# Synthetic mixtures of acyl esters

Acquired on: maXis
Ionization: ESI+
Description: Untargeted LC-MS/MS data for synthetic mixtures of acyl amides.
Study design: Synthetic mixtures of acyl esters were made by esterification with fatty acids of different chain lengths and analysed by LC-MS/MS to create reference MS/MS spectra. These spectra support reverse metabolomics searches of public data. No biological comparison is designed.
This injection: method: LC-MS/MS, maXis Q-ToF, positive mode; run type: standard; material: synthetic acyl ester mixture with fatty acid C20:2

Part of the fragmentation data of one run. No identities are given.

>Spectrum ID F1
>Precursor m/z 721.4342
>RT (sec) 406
345.240: 1000;
649.481: 265;
346.243: 182;
305.247: 112;
650.483: 99;
327.229: 71;
685.457: 51;
347.252: 46;
207.175: 44;
651.491: 43

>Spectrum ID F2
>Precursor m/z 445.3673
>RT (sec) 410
443.334: 1000;
195.102: 56;
149.046: 42;
167.054: 41

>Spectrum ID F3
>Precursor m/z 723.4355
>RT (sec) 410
345.240: 1000;
649.477: 283;
346.243: 190;
650.481: 138;
305.245: 118;
721.502: 95;
651.491: 90;
327.230: 86;
347.251: 75;
381.215: 73;
687.461: 53;
306.252: 45

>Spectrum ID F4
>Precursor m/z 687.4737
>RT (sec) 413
345.238: 1000;
651.499: 611;
305.248: 417;
653.514: 340;
207.175: 245;
346.244: 198;
161.131: 177;
306.251: 169;
687.473: 167;
652.499: 161;
629.515: 121;
307.263: 107;
685.568: 106;
327.229: 81;
341.220: 77;
685.518: 73;
654.513: 71;
287.242: 71;
149.133: 67;
175.148: 66;
239.122: 64;
195.098: 62;
308.264: 60;
153.125: 54;
221.154: 54;
559.467: 52;
541.467: 50;
347.246: 50

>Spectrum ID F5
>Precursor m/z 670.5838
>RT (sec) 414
670.583: 1000;
305.248: 500;
667.492: 381;
359.294: 364;
345.240: 321;
207.174: 300;
668.490: 215;
306.250: 153;
208.176: 147;
527.373: 138;
307.260: 128;
599.460: 128;
528.376: 94;
149.134: 93;
346.243: 80;
529.373: 64;
327.232: 56;
223.135: 51;
249.184: 47;
187.146: 45;
235.131: 42;
360.287: 41;
263.165: 39;
163.146: 38;
150.133: 38;
667.428: 38;
278.253: 37;
147.121: 36

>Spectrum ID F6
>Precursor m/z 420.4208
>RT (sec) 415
420.419: 1000;
268.264: 65;
212.196: 54;
310.310: 50;
235.095: 49;
149.130: 47

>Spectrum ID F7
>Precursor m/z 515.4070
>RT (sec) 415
515.413: 1000;
224.199: 259;
181.087: 203;
305.244: 177;
225.141: 167;
197.080: 160;
352.170: 158

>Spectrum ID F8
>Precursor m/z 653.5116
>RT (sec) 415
653.511: 1000;
345.240: 665;
346.243: 151;
305.247: 133;
614.523: 71;
306.251: 64;
635.496: 57;
343.323: 52;
327.232: 50;
651.500: 40;
149.132: 34;
613.513: 34;
343.223: 32;
189.161: 31;
291.268: 27;
159.119: 27

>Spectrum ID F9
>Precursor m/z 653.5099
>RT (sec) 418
653.511: 1000;
345.240: 875;
305.246: 254;
346.244: 182;
306.251: 145;
343.320: 98;
651.492: 98;
327.228: 65;
614.522: 63;
347.246: 48;
147.115: 47;
635.504: 47;
650.454: 44;
613.515: 43;
163.147: 42;
287.237: 41;
343.221: 40;
161.131: 39;
249.182: 36;
153.125: 36

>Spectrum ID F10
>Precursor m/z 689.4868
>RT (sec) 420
345.241: 1000;
653.511: 687;
397.310: 299;
654.514: 231;
689.494: 204;
346.242: 179;
305.246: 137;
355.265: 127;
398.312: 115;
337.251: 93;
245.154: 88;
655.521: 68;
381.219: 66;
651.501: 61;
159.118: 52;
347.250: 52;
327.232: 45;
686.511: 43

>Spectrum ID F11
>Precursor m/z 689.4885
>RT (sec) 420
345.240: 1000;
653.512: 744;
397.311: 432;
654.514: 378;
689.489: 232;
346.243: 215;
398.313: 151;
355.262: 138;
337.252: 111;
381.213: 107;
305.247: 106;
655.520: 101;
245.154: 96;
306.251: 49;
415.320: 49;
213.164: 46;
338.256: 43;
161.131: 41

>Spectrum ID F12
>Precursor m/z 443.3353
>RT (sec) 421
443.335: 1000;
237.106: 34;
195.098: 33;
223.089: 31;
165.050: 28

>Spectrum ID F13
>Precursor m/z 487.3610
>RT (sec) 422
487.360: 1000;
485.301: 24

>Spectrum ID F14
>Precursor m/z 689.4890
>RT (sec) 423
345.240: 1000;
653.512: 729;
654.516: 305;
346.245: 261;
305.245: 132;
689.488: 128;
381.216: 89;
217.141: 72;
655.514: 64;
651.493: 44;
199.139: 44

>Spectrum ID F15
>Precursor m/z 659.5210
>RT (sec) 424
659.521: 1000;
305.245: 80;
585.447: 68;
586.452: 48;
641.512: 41;
149.134: 40;
463.356: 37;
251.123: 36;
491.336: 33;
223.133: 30;
656.524: 28;
345.244: 28;
324.327: 28;
421.254: 26;
477.357: 25;
657.502: 25;
217.146: 24;
559.430: 23;
587.454: 22;
287.234: 21;
657.583: 21;
347.260: 21

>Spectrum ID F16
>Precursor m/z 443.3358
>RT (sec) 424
443.334: 1000;
223.098: 32;
311.146: 28;
165.089: 27;
441.320: 25

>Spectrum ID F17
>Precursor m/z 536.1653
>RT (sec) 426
299.062: 1000;
149.044: 325;
167.054: 247;
281.051: 228;
300.062: 208;
415.036: 169;
344.978: 153;
301.059: 134;
359.027: 128;
147.066: 91;
225.044: 85;
239.094: 73;
416.039: 72;
282.051: 60;
268.262: 57;
223.063: 55;
345.975: 53;
417.035: 48;
168.056: 47;
533.391: 47;
360.026: 44

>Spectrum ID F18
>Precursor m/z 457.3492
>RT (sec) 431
457.351: 1000;
456.444: 48

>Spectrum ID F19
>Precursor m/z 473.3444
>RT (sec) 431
473.344: 1000;
471.328: 66;
184.081: 40

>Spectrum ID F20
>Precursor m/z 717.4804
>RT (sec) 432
305.248: 1000;
345.240: 663;
717.481: 363;
681.509: 309;
306.253: 272;
327.228: 255;
346.244: 208;
207.173: 183;
635.504: 177;
153.129: 174;
287.239: 171;
715.539: 170;
149.133: 157;
682.510: 138;
217.141: 137;
331.264: 133;
189.161: 122;
329.245: 119;
199.135: 112;
373.240: 112;
636.506: 112;
645.507: 112;
161.130: 106;
147.118: 105;
323.260: 100;
411.275: 97;
682.475: 97;
714.546: 93

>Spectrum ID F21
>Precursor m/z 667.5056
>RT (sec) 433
249.146: 1000;
557.416: 800;
543.399: 610;
664.470: 535;
235.130: 521;
305.250: 466;
558.420: 408;
223.129: 388;
359.292: 364;
665.450: 314;
361.233: 243;
613.518: 214;
327.232: 183;
343.222: 182;
544.410: 176;
149.131: 175;
147.116: 162;
331.263: 153;
306.250: 151;
291.272: 147;
345.233: 144;
287.239: 143;
161.131: 142;
443.353: 132;
457.363: 132;
191.179: 128;
307.269: 127;
165.130: 124

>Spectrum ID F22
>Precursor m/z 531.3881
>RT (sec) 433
531.388: 1000;
305.245: 45;
529.411: 42;
245.224: 31;
282.247: 29;
263.239: 27;
187.145: 25;
529.451: 23;
146.108: 23

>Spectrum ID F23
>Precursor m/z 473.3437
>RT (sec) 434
473.343: 1000;
471.326: 47

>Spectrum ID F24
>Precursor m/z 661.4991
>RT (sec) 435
661.503: 1000;
352.360: 95;
359.295: 60;
305.248: 43;
659.489: 22;
149.134: 19;
163.149: 14;
151.112: 14;
263.200: 13;
323.277: 13;
324.324: 13;
353.361: 13;
345.245: 13;
235.168: 12;
449.329: 12;
627.501: 12;
175.145: 12;
207.176: 12;
181.081: 12;
291.235: 11

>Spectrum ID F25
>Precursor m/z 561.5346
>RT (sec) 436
240.232: 1000;
271.273: 730;
362.343: 563;
305.247: 266;
287.236: 255;
241.233: 231;
254.249: 226;
363.343: 184;
559.380: 138;
253.262: 133;
149.132: 126;
348.328: 104;
219.210: 94;
289.250: 77

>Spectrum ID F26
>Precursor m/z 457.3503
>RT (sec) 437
457.351: 1000;
209.074: 48;
197.075: 39

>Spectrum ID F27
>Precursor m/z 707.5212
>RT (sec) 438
345.240: 1000;
263.161: 886;
567.402: 767;
705.564: 369;
568.410: 271;
327.232: 225;
346.245: 198;
264.162: 96;
305.247: 90;
704.547: 63;
673.551: 44;
423.283: 40

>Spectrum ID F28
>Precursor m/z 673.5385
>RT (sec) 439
673.537: 1000;
477.356: 73;
328.321: 64;
451.340: 58;
421.291: 50;
671.604: 49;
310.306: 43;
223.130: 36;
407.277: 36;
670.597: 34;
364.283: 33;
306.251: 26;
367.221: 25;
533.417: 25;
253.105: 23;
305.243: 20;
671.491: 20;
269.135: 20;
670.495: 20

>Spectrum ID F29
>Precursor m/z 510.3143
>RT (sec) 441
510.312: 1000;
248.163: 518;
249.167: 92;
398.183: 83;
268.264: 39;
150.093: 31;
282.288: 29;
399.191: 25

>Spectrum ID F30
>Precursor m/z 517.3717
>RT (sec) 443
517.371: 1000;
515.355: 65;
149.132: 45

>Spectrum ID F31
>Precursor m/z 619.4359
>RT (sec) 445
619.440: 1000;
540.004: 256;
617.484: 130;
477.993: 102;
331.955: 77;
475.993: 77;
305.251: 71;
617.419: 68;
415.965: 47;
616.493: 46

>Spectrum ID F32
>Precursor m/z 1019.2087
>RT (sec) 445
1019.211: 1000;
291.233: 94;
693.578: 78;
306.253: 54;
653.498: 50;
305.246: 45

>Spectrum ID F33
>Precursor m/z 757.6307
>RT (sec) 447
757.634: 1000;
447.344: 65;
305.244: 46;
754.576: 37;
545.464: 30;
489.392: 29;
587.495: 26;
221.155: 24;
588.509: 19

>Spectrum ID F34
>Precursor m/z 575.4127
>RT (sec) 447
575.412: 1000;
419.314: 277;
420.312: 106;
197.079: 46;
573.372: 39

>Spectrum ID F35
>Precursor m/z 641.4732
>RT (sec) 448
641.474: 1000;
419.313: 868;
401.301: 696;
263.161: 630;
639.501: 269;
402.305: 202;
223.092: 150;
420.316: 145;
335.220: 142;
264.162: 118;
341.284: 110;
323.265: 98;
487.377: 98;
359.303: 84;
473.358: 80;
163.148: 75;
181.083: 75;
179.069: 74;
223.131: 70;
305.239: 70

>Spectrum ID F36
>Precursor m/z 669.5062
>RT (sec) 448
263.161: 1000;
361.235: 801;
429.333: 265;
264.163: 180;
553.423: 152;
362.238: 151;
430.331: 130;
669.501: 122;
262.153: 117;
261.145: 99;
569.414: 84;
331.260: 65;
554.424: 64;
237.111: 63;
223.128: 53;
361.194: 50;
311.144: 50;
349.156: 49;
341.206: 44;
181.085: 43

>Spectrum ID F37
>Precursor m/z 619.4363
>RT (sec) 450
619.440: 1000;
540.005: 133;
477.985: 119;
393.971: 76;
617.485: 71;
149.134: 65;
415.975: 58;
455.986: 55;
616.514: 54;
617.427: 54

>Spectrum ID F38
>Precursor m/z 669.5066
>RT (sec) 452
239.124: 1000;
529.388: 596;
221.114: 234;
331.261: 225;
669.511: 215;
361.238: 164;
530.388: 161;
359.253: 155;
240.126: 116;
327.230: 97;
362.238: 69;
332.264: 62;
667.533: 51;
262.150: 50;
355.066: 44;
531.389: 40;
305.247: 40

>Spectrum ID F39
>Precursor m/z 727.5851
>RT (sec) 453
727.586: 1000;
419.313: 533;
420.317: 169;
345.239: 114;
401.294: 58;
725.563: 55

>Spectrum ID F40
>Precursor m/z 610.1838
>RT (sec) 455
355.070: 1000;
239.095: 573;
285.009: 536;
299.062: 516;
356.071: 419;
167.055: 227;
418.994: 217;
149.044: 208;
357.068: 201;
266.999: 169;
221.084: 165;
281.049: 150;
300.061: 138;
415.035: 122;
286.009: 119;
240.096: 107;
400.983: 85;
344.975: 85;
419.996: 80;
420.991: 73;
373.078: 70;
301.061: 69;
147.064: 68;
287.007: 65;
241.092: 62;
225.042: 58;
168.055: 53;
303.018: 49

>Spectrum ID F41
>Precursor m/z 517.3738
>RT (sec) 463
517.373: 1000;
515.363: 130

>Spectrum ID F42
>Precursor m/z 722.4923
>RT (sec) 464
551.328: 1000;
607.393: 929;
495.267: 892;
663.456: 590;
552.334: 406;
608.396: 271;
496.270: 254;
664.459: 249;
685.439: 171;
439.205: 162;
553.332: 93;
609.402: 77;
665.465: 69;
497.272: 43;
440.205: 42

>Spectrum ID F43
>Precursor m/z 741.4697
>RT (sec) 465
551.331: 1000;
495.267: 764;
607.392: 747;
663.457: 534;
608.395: 397;
552.331: 331;
496.272: 237;
664.458: 183;
439.201: 161;
665.458: 108;
553.327: 81;
609.401: 78;
497.277: 43

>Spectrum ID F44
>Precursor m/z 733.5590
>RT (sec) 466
733.560: 1000;
733.322: 36

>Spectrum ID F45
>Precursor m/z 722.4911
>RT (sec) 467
551.330: 1000;
495.267: 919;
607.392: 799;
663.454: 650;
552.337: 374;
496.265: 285;
608.392: 282;
664.459: 181;
685.434: 171;
439.199: 158;
497.270: 73;
440.207: 71;
553.339: 56;
609.404: 50;
665.474: 46;
686.439: 42

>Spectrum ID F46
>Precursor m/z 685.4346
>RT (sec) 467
685.439: 1000;
305.242: 58;
149.131: 56;
207.174: 52

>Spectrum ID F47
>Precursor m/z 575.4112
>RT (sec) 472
575.410: 1000

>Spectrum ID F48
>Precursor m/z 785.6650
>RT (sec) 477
785.667: 1000;
783.649: 174;
587.516: 90;
573.497: 75;
574.498: 75;
223.132: 66;
305.250: 61;
223.096: 50

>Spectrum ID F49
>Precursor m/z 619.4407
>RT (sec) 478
619.440: 1000;
477.996: 76;
313.159: 63;
617.500: 53

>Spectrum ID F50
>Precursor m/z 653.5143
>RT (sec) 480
223.129: 1000;
513.392: 815;
514.395: 309;
347.292: 298;
650.452: 250;
331.263: 217;
332.262: 89;
224.134: 88;
205.120: 85;
653.512: 71;
307.263: 66;
515.402: 66;
265.255: 63

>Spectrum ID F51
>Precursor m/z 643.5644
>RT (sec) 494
643.563: 1000
